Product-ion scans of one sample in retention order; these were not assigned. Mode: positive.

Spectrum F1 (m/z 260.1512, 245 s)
m_z: [168.080, 167.072, 169.084, 229.052, 144.102, 131.000]
h: [999, 210, 140, 98, 79, 51]

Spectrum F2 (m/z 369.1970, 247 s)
m_z: [168.080, 130.085, 169.085, 167.072, 144.100, 98.058, 160.097, 131.091, 170.094]
h: [999, 337, 187, 63, 57, 32, 30, 27, 26]

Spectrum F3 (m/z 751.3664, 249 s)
m_z: [168.080, 733.356, 734.359, 169.084, 562.266, 184.075, 735.361, 701.329, 550.302, 365.170, 363.156, 170.092, 363.217, 563.267]
h: [999, 492, 246, 148, 70, 59, 52, 49, 43, 42, 36, 24, 24, 24]

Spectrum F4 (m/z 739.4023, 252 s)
m_z: [168.080, 351.191, 550.303, 144.101, 169.083, 721.393, 352.195, 551.305, 722.396, 136.075, 628.352, 167.071, 379.215, 344.175]
h: [999, 424, 211, 148, 131, 121, 98, 67, 54, 31, 29, 26, 24, 22]

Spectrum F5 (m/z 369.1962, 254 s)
m_z: [184.075, 130.085, 185.080, 144.100, 183.066, 168.078, 367.232, 156.080, 196.143, 129.069, 146.096, 160.096, 145.102, 98.060]
h: [999, 409, 150, 145, 79, 73, 72, 63, 35, 35, 30, 28, 25, 25]

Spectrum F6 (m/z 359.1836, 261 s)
m_z: [168.080, 169.086, 164.078, 144.101, 170.090, 167.071, 110.060, 228.100, 147.079, 230.022, 303.135, 159.068, 315.107, 343.163]
h: [999, 352, 143, 105, 89, 70, 65, 54, 52, 51, 50, 46, 46, 45]

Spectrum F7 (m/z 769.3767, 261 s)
m_z: [168.080, 769.377, 169.083, 399.174, 598.288, 200.068, 144.102, 167.072, 400.185, 554.305, 371.200]
h: [999, 359, 126, 94, 56, 53, 33, 21, 21, 20, 20]

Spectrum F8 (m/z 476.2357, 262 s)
m_z: [238.122, 268.132, 211.110, 239.125, 224.082, 182.095, 449.197, 269.134, 210.091, 432.172, 206.072, 250.122, 181.102, 167.083]
h: [999, 580, 185, 114, 84, 75, 74, 72, 71, 49, 35, 30, 29, 28]

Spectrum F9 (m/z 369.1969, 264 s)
m_z: [168.080, 144.101, 169.084, 112.075, 167.073, 162.054, 145.103, 170.092, 180.100, 123.045]
h: [999, 360, 187, 70, 70, 67, 35, 33, 29, 21]

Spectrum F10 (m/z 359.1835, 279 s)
m_z: [168.080, 130.085, 169.085, 144.101, 167.072, 98.059, 170.092]
h: [999, 227, 163, 120, 90, 43, 26]

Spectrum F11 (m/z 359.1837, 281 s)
m_z: [168.080, 144.101, 184.075, 169.084, 167.072, 185.081, 130.084, 112.074, 164.080, 183.068, 156.079, 145.104, 186.083]
h: [999, 373, 351, 156, 87, 83, 47, 36, 33, 31, 29, 27, 21]

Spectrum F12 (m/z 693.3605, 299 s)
m_z: [168.079, 693.363, 169.084, 522.268, 167.075, 371.209, 277.169, 323.159, 133.083, 184.074, 534.321]
h: [999, 227, 147, 63, 46, 41, 25, 23, 23, 22, 21]

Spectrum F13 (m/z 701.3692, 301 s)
m_z: [168.081, 701.367, 169.085, 644.008, 167.072, 344.168, 289.157, 530.272, 144.103]
h: [999, 161, 109, 54, 53, 44, 38, 35, 30]

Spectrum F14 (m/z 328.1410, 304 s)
m_z: [168.081, 268.122, 167.073, 238.110, 208.100, 169.084, 298.129, 245.120, 209.105, 144.103, 259.110, 201.090, 215.101]
h: [999, 346, 316, 236, 152, 149, 133, 120, 101, 73, 73, 58, 53]

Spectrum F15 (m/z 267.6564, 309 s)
m_z: [168.079, 169.087, 167.070, 144.100, 197.108, 224.122, 91.054, 129.066, 146.102, 120.079, 170.085, 140.052, 215.116, 177.104]
h: [999, 610, 214, 211, 116, 68, 59, 57, 48, 48, 46, 43, 39, 35]

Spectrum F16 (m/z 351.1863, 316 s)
m_z: [168.080, 169.086, 144.101, 167.072, 156.080, 110.058, 212.108, 170.094, 185.091, 195.091, 129.069, 331.163, 91.054, 120.080]
h: [999, 266, 167, 97, 96, 63, 54, 46, 36, 35, 31, 25, 23, 22]

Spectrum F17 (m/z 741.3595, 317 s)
m_z: [741.356, 555.264, 685.228, 357.143, 723.355, 556.264, 225.084, 537.249, 557.184, 311.135, 238.110, 335.189, 724.366, 358.140]
h: [999, 267, 170, 157, 142, 97, 95, 81, 69, 61, 60, 58, 57, 53]

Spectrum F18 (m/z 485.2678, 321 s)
m_z: [162.111, 163.114, 426.196, 324.163, 342.173, 427.196]
h: [999, 111, 108, 43, 33, 28]

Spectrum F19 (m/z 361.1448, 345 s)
m_z: [140.052, 98.005, 171.093, 141.055, 142.047, 252.173, 131.084, 91.053, 197.073, 70.995, 117.068, 129.068, 157.103, 332.150]
h: [999, 442, 221, 88, 68, 63, 62, 60, 58, 40, 32, 32, 27, 26]

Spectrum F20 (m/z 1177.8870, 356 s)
m_z: [357.278, 358.282, 375.288, 785.592, 339.268, 786.597, 376.292, 359.285, 373.273]
h: [999, 249, 155, 97, 62, 53, 41, 33, 27]

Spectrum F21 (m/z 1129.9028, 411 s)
m_z: [359.294, 360.298, 341.284, 323.273, 361.301, 342.287, 195.137, 149.132, 249.184, 169.122, 263.200, 163.147, 223.168, 177.163]
h: [999, 261, 141, 48, 37, 36, 35, 35, 32, 29, 28, 28, 27, 26]

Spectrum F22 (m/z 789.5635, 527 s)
m_z: [789.563, 397.272, 415.287, 184.073, 416.285, 398.271]
h: [999, 38, 32, 16, 11, 11]

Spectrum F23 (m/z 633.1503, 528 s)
m_z: [633.150, 357.066, 223.063, 356.073, 355.073, 268.994, 225.061, 301.061, 282.053, 287.004, 224.066, 299.061, 208.033, 373.100]
h: [999, 64, 31, 22, 20, 19, 18, 17, 16, 14, 14, 14, 14, 14]

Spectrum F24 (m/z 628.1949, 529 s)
m_z: [355.069, 223.063, 356.071, 341.016, 281.052, 299.062, 285.011, 266.998, 359.033, 225.043, 371.104, 300.061, 224.061, 207.033]
h: [999, 427, 275, 247, 237, 235, 230, 211, 130, 118, 115, 105, 95, 92]

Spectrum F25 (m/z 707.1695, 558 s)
m_z: [707.169, 184.888, 357.067, 355.066, 356.069, 283.048, 167.058, 223.057]
h: [999, 32, 25, 19, 18, 16, 15, 15]

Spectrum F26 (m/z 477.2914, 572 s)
m_z: [253.041, 309.104, 365.168, 366.169, 310.105, 147.118, 184.889, 91.054, 254.044, 177.008, 327.111, 271.055, 461.257, 185.887]
h: [999, 357, 176, 89, 81, 72, 70, 54, 52, 49, 41, 39, 30, 29]

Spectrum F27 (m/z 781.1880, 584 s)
m_z: [781.189, 357.070, 355.068, 342.773, 223.057, 360.029, 356.066, 343.013, 281.044, 299.061, 371.100, 284.816, 342.017]
h: [999, 35, 35, 23, 15, 15, 14, 13, 13, 12, 12, 12, 12]

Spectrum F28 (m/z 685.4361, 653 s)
m_z: [685.436]
h: [999]

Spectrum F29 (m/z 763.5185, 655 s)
m_z: [101.070, 216.922, 226.949, 706.632, 102.074]
h: [999, 164, 116, 115, 57]

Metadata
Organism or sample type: Homo sapiens
Mass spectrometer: maXis
Study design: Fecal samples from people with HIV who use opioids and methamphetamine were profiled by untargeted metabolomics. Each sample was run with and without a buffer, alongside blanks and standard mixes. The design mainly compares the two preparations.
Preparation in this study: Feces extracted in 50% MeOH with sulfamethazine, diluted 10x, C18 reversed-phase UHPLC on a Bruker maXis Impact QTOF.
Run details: clinical group: HIV infection with opioid and methamphetamine addiction; extract: 50% methanol; treatment: no buffer; method: C18 RP-UHPLC, Bruker maXis Impact; material: feces
Study: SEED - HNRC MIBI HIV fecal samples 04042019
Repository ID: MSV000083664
